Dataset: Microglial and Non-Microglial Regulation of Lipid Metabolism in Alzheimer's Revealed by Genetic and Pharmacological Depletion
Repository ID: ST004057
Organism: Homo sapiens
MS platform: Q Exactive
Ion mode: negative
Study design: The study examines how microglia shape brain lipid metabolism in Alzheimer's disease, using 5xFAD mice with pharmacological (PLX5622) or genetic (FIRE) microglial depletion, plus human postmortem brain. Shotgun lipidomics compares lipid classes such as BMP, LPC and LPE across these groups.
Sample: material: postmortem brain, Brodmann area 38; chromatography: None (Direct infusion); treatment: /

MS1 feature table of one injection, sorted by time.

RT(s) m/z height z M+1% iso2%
54 727.368 3.7e4 - - -
54 770.946 3.6e4 - - -
54 558.950 3.5e4 - - -
54 870.614 2.7e4 - - -
54 567.530 4.5e4 - - -
54 862.646 4.3e4 - - -
55 607.883 3.6e4 - - -
55 736.387 3.5e4 - - -
56 817.496 4.6e4 - - -
56 771.529 4.4e4 - - -
56 854.491 4.0e4 - - -
56 669.452 3.4e4 - - -
56 890.924 2.8e4 - - -
56 773.546 2.2e4 - - -
56 565.433 5.2e4 - - -
56 702.510 4.8e4 - - -
56 659.379 3.5e4 - - -
56 745.552 3.5e4 - - -
56 853.839 3.3e4 - - -
56 809.566 3.2e4 - - -
56 752.842 2.9e4 - - -
59 617.868 3.1e4 - - -
59 699.974 2.4e4 - - -
59 901.619 4.0e4 - - -
59 877.619 3.1e4 - - -
60 723.450 4.5e4 - - -
60 803.338 5.1e4 - - -
60 701.525 5.0e4 - - -
60 593.403 3.9e4 - - -
60 591.224 3.7e4 - - -
60 723.510 2.9e4 - - -
60 828.569 2.8e4 - - -
61 820.556 5.1e4 - - -
61 560.301 4.9e4 - - -
61 714.465 4.4e4 - - -
61 844.599 4.0e4 - - -
61 843.509 3.8e4 - - -
61 564.338 3.4e4 - - -
61 824.655 3.2e4 - - -
61 643.377 3.0e4 - - -
61 592.561 3.0e4 - - -
61 634.331 2.8e4 - - -
61 970.930 4.1e4 - - -
61 591.946 4.1e4 - - -
61 827.512 3.5e4 - - -
61 767.512 3.4e4 - - -
61 643.442 3.3e4 - - -
63 595.883 4.9e4 - - -
63 641.942 4.5e4 - - -
63 667.938 3.4e4 - - -
63 640.341 3.2e4 - - -
63 674.478 4.6e4 - - -
63 752.507 4.2e4 - - -
63 820.541 3.8e4 - - -
63 660.948 3.4e4 - - -
64 745.496 3.7e4 - - -
64 634.943 2.9e4 - - -
65 752.553 4.8e4 - - -
65 678.458 4.5e4 - - -
65 872.833 4.2e4 - - -
65 581.273 3.9e4 - - -
65 776.430 3.6e4 - - -
65 604.358 4.5e4 - - -
65 880.507 4.1e4 - - -
65 658.943 4.1e4 - - -
65 712.434 3.9e4 - - -
65 714.996 3.9e4 - - -
65 691.522 2.7e4 - - -
66 823.526 5.2e4 - - -
66 856.563 4.8e4 - - -
66 610.446 4.1e4 - - -
66 785.510 3.9e4 - - -
66 684.535 3.8e4 - - -
66 593.445 3.7e4 - - -
66 827.512 3.7e4 - - -
66 808.925 3.3e4 - - -
66 576.783 3.3e4 - - -
66 564.338 5.0e4 - - -
66 892.479 4.7e4 - - -
66 782.527 4.2e4 - - -
66 847.524 4.1e4 - - -
66 915.634 4.1e4 - - -
66 743.536 3.9e4 - - -
66 617.867 3.9e4 - - -
66 744.511 3.8e4 - - -
66 581.366 3.7e4 - - -
66 890.923 3.7e4 - - -
66 597.423 3.6e4 - - -
66 934.933 3.5e4 - - -
66 553.289 3.3e4 - - -
66 577.436 3.2e4 - - -
66 679.354 2.9e4 - - -
67 934.655 4.3e4 - - -
67 593.403 3.5e4 - - -
67 734.464 3.2e4 - - -
67 574.309 3.2e4 - - -
67 836.936 3.1e4 - - -
67 646.608 2.9e4 - - -
67 572.210 2.7e4 - - -
67 617.941 4.5e4 - - -
